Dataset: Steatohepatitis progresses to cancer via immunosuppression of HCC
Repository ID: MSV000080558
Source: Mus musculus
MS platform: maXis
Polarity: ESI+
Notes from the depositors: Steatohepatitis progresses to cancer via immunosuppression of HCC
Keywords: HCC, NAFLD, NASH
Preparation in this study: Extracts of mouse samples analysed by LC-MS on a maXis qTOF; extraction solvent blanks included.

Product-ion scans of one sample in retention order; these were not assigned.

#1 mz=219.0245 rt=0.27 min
strong (>30%): 90.977 219.026
medium (5-30%): 84.080 98.976 101.008 116.988 126.021 129.001 132.069 138.969 147.014 149.010 158.992 159.014 161.025 172.025 177.002 178.010 184.013 185.991 186.055 190.059 190.908 196.990 208.038 210.049 211.128 215.006

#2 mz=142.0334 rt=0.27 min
strong (>30%): 124.023 142.034
medium (5-30%): 101.008 102.968 119.018 137.028
weak (<5%): 97.969 99.981 103.004 110.009 111.005 111.998 117.986 118.979 118.998 120.023 121.016 123.038 125.002 125.022 126.021 131.973 134.041 134.068 139.987

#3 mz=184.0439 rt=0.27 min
strong (>30%): 119.020 142.034 143.017 161.028 179.038
medium (5-30%): 101.008 113.961 116.986 120.020 121.019 124.024 125.022 137.026 144.022 144.036 158.015 159.968 160.043 162.030 176.027 177.005 180.044 181.029
weak (<5%): 98.975 114.889 117.125 174.033 184.042

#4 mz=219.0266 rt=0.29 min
strong (>30%): 129.002 132.066 143.016 147.013 154.087 159.012 160.013 161.028 177.004 177.020 195.013
medium (5-30%): 98.978 106.046 116.070 130.082 134.043 141.007 148.057 157.031 160.040 173.090 174.031 177.049 187.103 188.043 200.040 201.091 208.027

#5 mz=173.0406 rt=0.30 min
strong (>30%): 173.042
medium (5-30%): 112.075 113.033 116.070 153.038
weak (<5%): 84.080 85.028 99.015 102.055 112.993 114.054 115.085 117.067 120.061 122.957 125.985 127.081 130.047 130.962 131.927 131.952 132.980 139.053 144.031 145.037 149.074 155.976 162.038

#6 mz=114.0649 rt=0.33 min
strong (>30%): 113.033 113.063 114.064 114.093
medium (5-30%): 113.941 114.044

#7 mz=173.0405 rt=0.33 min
strong (>30%): 116.069 128.069
medium (5-30%): 84.083 84.958 98.975 114.054 114.092 127.024 127.084 128.108 128.983 132.959 143.999 145.034 147.109 163.042 173.040
weak (<5%): 98.065 112.072 115.040 129.100 131.928 150.087 152.090 154.075 155.074 156.100 165.114

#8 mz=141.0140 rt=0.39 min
strong (>30%): 98.974 141.014
medium (5-30%): 95.057 97.969 112.038 116.983 123.054 131.016 134.997 136.955
weak (<5%): 131.966

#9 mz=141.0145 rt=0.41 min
strong (>30%): 141.015
medium (5-30%): 96.032 97.969 98.977 101.009 123.041 123.077 126.962 134.999 138.028
weak (<5%): 96.974 108.957 111.003 131.971

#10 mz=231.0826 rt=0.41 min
strong (>30%): 231.081
medium (5-30%): 86.060 114.928 116.981 132.957 141.013 146.977 158.014 184.067 185.086 191.034 204.983 208.971 211.121 213.088 214.966 229.149
weak (<5%): 86.090 103.024 115.006 116.001 116.041 147.106 164.021 171.075 180.972 183.061 211.966

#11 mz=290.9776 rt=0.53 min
strong (>30%): 162.970 190.962 290.978
medium (5-30%): 90.949 113.852 144.957 156.979 172.955 173.961 176.992 188.970 192.996 225.952 226.990 231.081 232.970 232.995 238.069 241.047 249.999 254.091 272.963 274.080 274.996 275.064 281.141 283.071 289.134

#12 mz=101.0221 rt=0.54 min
strong (>30%): 101.021
medium (5-30%): 90.946

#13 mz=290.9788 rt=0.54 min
strong (>30%): 144.958 162.966 172.949 190.962 228.977 250.984 272.966 289.128 290.981
medium (5-30%): 84.043 90.948 97.031 129.099 156.978 160.972 173.040 173.954 175.058 188.960 204.041 221.982 231.077 249.003 249.139 249.974 273.094 274.092 281.088

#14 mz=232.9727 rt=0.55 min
strong (>30%): 232.972
medium (5-30%): 132.956 134.960 144.956 150.965 162.103 162.968 173.099 174.967 190.966 191.968 193.000 203.976 204.988 214.961
weak (<5%): 113.965 115.035 131.964 131.977 132.100 143.955 149.982 169.984 174.987 175.032 186.077 213.925 213.976

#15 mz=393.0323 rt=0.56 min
strong (>30%): 156.979 174.990 193.001 275.006 293.018
medium (5-30%): 138.975 162.028 199.032 211.010 231.103 234.040 243.063 249.046 253.112 254.166 256.987 276.003 276.030 276.997 293.984 294.017 307.134 310.152 315.938 330.049 335.117 370.193 373.159

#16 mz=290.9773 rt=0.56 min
strong (>30%): 144.957 162.965 172.952 190.962 208.970 272.964
medium (5-30%): 97.032 116.961 129.065 132.101 149.008 167.027 170.961 173.957 174.119 174.961 191.963 193.012 214.965 228.993 230.989 231.083 232.970 246.988 249.980 275.001 289.143 289.191

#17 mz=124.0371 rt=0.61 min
strong (>30%): 124.038
medium (5-30%): 89.058 109.036

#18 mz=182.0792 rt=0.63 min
strong (>30%): 97.968 136.073 141.958 159.968 182.080
medium (5-30%): 98.975 113.963 119.047 123.042 134.026 139.091 139.962 140.000 142.959 147.035 157.962 163.021 165.051 166.052 171.972 177.980
weak (<5%): 96.978 115.979 127.957 145.984 150.125 164.996 172.894

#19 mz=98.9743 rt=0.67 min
strong (>30%): 98.974
medium (5-30%): 97.969 99.027

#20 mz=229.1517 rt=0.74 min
strong (>30%): 229.149
medium (5-30%): 86.096 114.089 124.073 125.132 129.102 142.017 149.008 150.059 154.934 157.974 159.053 159.968 166.998 171.036 172.943 176.013 182.023 182.040 182.979 184.060 186.010 188.935 198.129 205.985 208.052
weak (<5%): 95.060 207.955

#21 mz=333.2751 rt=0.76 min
strong (>30%): 331.267 333.274
medium (5-30%): 86.093 124.045 130.964 131.086 142.081 149.056 151.148 177.978 213.938 217.074 240.946 244.049 247.234 253.216 257.065 259.249 269.057 271.140 280.077 286.038 286.274 288.121 292.057 293.033 313.148 331.091

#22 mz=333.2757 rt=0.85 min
strong (>30%): 331.255 333.273
medium (5-30%): 78.057 116.985 119.046 127.991 142.983 144.954 155.040 179.050 186.959 191.173 200.025 200.140 231.108 231.136 232.023 234.988 263.003 267.910 269.233 291.018 292.008 303.200 308.978 313.139 313.211 331.209

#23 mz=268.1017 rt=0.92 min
strong (>30%): 136.059
medium (5-30%): 85.032 119.033 127.054 137.047 141.085 146.055 152.029 152.063 153.066 164.987 165.051 173.992 184.940 187.000 195.018 203.938 210.986 221.144 238.137 243.884 244.040 245.145 246.981 247.244 251.945 265.970 266.254

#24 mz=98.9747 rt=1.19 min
strong (>30%): 98.974

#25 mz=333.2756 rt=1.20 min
strong (>30%): 331.262 333.274
medium (5-30%): 95.084 123.123 137.031 138.037 138.052 143.079 149.060 152.992 161.059 166.089 173.122 180.134 186.057 191.035 200.076 223.032 225.081 231.115 231.131 233.145 262.147 281.084 287.219 290.951 305.034 307.084

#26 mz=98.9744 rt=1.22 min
strong (>30%): 98.975
medium (5-30%): 97.968

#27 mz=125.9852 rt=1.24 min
strong (>30%): 84.960
medium (5-30%): 102.950 115.969 125.986

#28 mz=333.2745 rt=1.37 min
strong (>30%): 331.256 333.271
medium (5-30%): 95.082 109.101 112.070 123.083 131.086 144.907 193.065 195.036 200.056 205.012 206.991 233.088 237.212 260.050 287.070 288.136 289.252 303.070 314.213 315.047 316.152 318.107 325.158 329.663 331.158 331.206

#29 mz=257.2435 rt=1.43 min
strong (>30%): 155.972 173.982
medium (5-30%): 89.010 128.027 131.968 132.956 137.058 150.971 156.977 157.100 158.008 173.957 174.963 174.988 175.972 177.033 184.986 191.959 192.977 196.995 204.936 213.125 215.992 216.976 220.207 229.213 242.142 257.246

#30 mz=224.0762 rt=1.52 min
strong (>30%): 178.071 224.073
medium (5-30%): 89.043 117.976 125.981 134.932 135.061 142.984 144.071 146.058 148.995 150.087 152.954 158.978 159.968 160.003 161.048 162.048 176.997 178.965 179.046 179.070 179.113 180.036 182.951 182.977 189.047 191.110

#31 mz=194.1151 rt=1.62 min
strong (>30%): 194.115
medium (5-30%): 107.054 132.105 133.095 135.044 153.977 163.116 164.984 170.967 171.990
weak (<5%): 107.025 126.035 129.100 129.976 130.996 142.081 146.972 147.058 150.087 150.966 155.968 162.967 167.057 172.977 175.114 176.115 184.104 188.782

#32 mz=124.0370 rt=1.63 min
strong (>30%): 124.039
medium (5-30%): 116.984 121.049

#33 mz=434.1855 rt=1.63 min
strong (>30%): 434.190
medium (5-30%): 86.096 87.940 121.096 133.061 137.070 162.015 185.009 189.047 202.132 228.078 252.073 253.126 282.170 301.161 308.138 321.144 323.163 333.160 371.134 384.666 392.168 407.676 414.186 417.176 419.151 428.673 432.193

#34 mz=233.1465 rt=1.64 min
strong (>30%): 233.146
medium (5-30%): 84.081 86.095 90.929 114.963 127.057 131.004 132.100 137.055 139.997 140.083 145.072 148.989 149.010 158.992 159.967 172.101 178.080 187.141 188.078 188.948 192.125 192.974 193.120 212.115 213.126 214.993 215.134

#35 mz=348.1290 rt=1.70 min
strong (>30%): 127.037 201.126 303.111 346.133 348.127
medium (5-30%): 75.056 86.095 110.065 132.083 136.056 140.036 147.083 162.057 162.088 176.082 184.107 195.081 202.996 215.034 221.125 225.120 231.079 243.147 262.118 287.034 292.092 312.160 346.190

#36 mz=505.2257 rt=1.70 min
strong (>30%): 136.076 245.110 505.226
medium (5-30%): 126.051 133.057 136.058 152.054 168.072 180.061 208.072 209.093 211.000 223.115 233.135 235.120 241.093 261.124 266.112 285.042 291.997 295.040 353.084 364.127 413.130 502.211 503.135 503.214 503.253

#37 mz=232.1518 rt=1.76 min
strong (>30%): 232.150
medium (5-30%): 84.081 85.035 95.050 114.092 115.039 138.090 152.983 160.039 165.003 165.050 173.082 173.979 174.964 187.056 187.080 197.104 198.059 199.089 204.087 205.099 208.031 208.097 211.121 214.244 217.066 222.098 230.147

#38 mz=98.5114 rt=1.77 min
strong (>30%): 87.006
medium (5-30%): 95.011 96.007

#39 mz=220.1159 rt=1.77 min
strong (>30%): 220.119
medium (5-30%): 85.063 88.041 115.068 129.098 133.105 135.027 137.106 145.022 145.100 155.991 162.059 172.043 173.131 174.113 175.114 177.009 177.096 184.074 189.886 192.986 193.026 196.123 197.143 198.029 200.055 201.007 202.056

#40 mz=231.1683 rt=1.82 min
strong (>30%): 86.096 231.167
medium (5-30%): 118.083 143.034 147.114 151.035 154.066 162.087 174.984 178.086 182.085 186.995 191.002 195.998 196.018 202.050 207.092 210.045 219.130 221.099 229.046
weak (<5%): 87.056 116.075 145.063 167.066 194.984 223.107 224.820

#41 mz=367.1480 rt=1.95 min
strong (>30%): 184.071 367.149
medium (5-30%): 86.097 113.070 129.066 130.087 156.077 158.082 159.112 175.077 184.100 202.081 209.130 210.057 217.107 250.023 251.146 264.022 281.156 347.124 349.164 350.158 356.680 357.166 358.173 359.961 361.984 365.131

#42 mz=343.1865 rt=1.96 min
strong (>30%): 84.056 86.095 116.067 130.061 141.110 159.089 163.075 165.059 184.074 226.145 229.082 232.056 270.107 270.769 284.131 285.149 289.109 295.072 320.012 320.180 324.104 325.865 326.731 330.113 333.131 341.106 341.180 341.673

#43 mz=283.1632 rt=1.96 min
strong (>30%): 283.167
medium (5-30%): 83.064 86.098 97.101 112.026 121.098 127.050 127.084 139.106 151.002 155.086 160.089 183.084 215.142 216.105 220.058 221.122 236.112 238.083 238.104 240.129 253.108 262.835 265.146 265.214 269.768 272.041 273.128

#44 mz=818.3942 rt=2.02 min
strong (>30%): 818.395
medium (5-30%): 136.072 137.076 231.133 233.126 261.121 328.153 558.277 559.274 655.322
weak (<5%): 143.054 171.106 176.069 194.995 208.071 231.073 253.092 272.135 332.180 342.162 374.172 425.235 494.251 540.287 554.162 614.297 656.342 731.724

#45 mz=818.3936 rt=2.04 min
strong (>30%): 818.391
medium (5-30%): 231.133 233.125 261.119 558.275 559.278 655.325
weak (<5%): 126.049 136.072 199.111 229.116 251.103 302.792 310.147 324.122 325.175 332.185 425.196 445.226 563.082 566.771 582.153 588.270 609.548 656.340 690.576 757.189 815.292

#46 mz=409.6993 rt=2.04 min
strong (>30%): 126.055 136.074 155.082 215.136 231.135 264.173 292.135 294.137 312.186 321.214 342.148 407.152 407.182 409.696
medium (5-30%): 208.078 209.060 222.109 233.046 307.129 321.125 340.232 351.160 382.175 390.731 391.710 406.810 407.257 408.152

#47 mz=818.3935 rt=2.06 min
strong (>30%): 558.270 818.390
medium (5-30%): 136.077 142.046 215.101 218.127 225.126 231.132 233.128 234.134 255.037 261.126 288.156 319.200 328.153 332.946 357.114 440.174 544.249 559.267 574.173 588.268 624.131 655.281 655.333 712.241 739.069 801.300

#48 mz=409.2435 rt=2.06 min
strong (>30%): 136.075 312.193 409.246
medium (5-30%): 125.076 127.039 130.056 136.056 182.080 215.136 220.113 227.105 229.062 229.912 231.127 235.113 253.134 254.030 293.080 294.116 296.155 306.017 315.667 342.147 357.226 375.162 387.692 392.205 407.044

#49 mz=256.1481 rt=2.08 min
strong (>30%): 84.082 218.116 235.142 256.147
medium (5-30%): 86.030 100.023 111.982 126.030 133.083 135.012 143.094 147.113 150.968 167.972 167.992 173.983 199.084 209.788 209.987 214.016 214.046 214.986 224.109 225.052 227.121 234.941 245.232 248.134

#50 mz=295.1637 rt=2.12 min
strong (>30%): 295.161
medium (5-30%): 148.059 162.055 166.028 172.033 178.978 195.111 224.020 235.089 238.110 238.918 248.955 249.158 255.040 266.114 266.150 274.161 282.026 284.031 293.187
weak (<5%): 116.071 132.891 167.074 175.117 177.079 234.079 270.966 288.162

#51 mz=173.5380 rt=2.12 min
strong (>30%): 148.040 161.012 170.016
medium (5-30%): 90.948 113.958 116.051 129.007 131.972 132.001 132.955 137.966 138.008 142.019 144.018 145.051 147.015 149.958 150.012 152.006 162.028 162.056 168.973 169.957
weak (<5%): 111.983 112.953 133.050 143.035 153.029
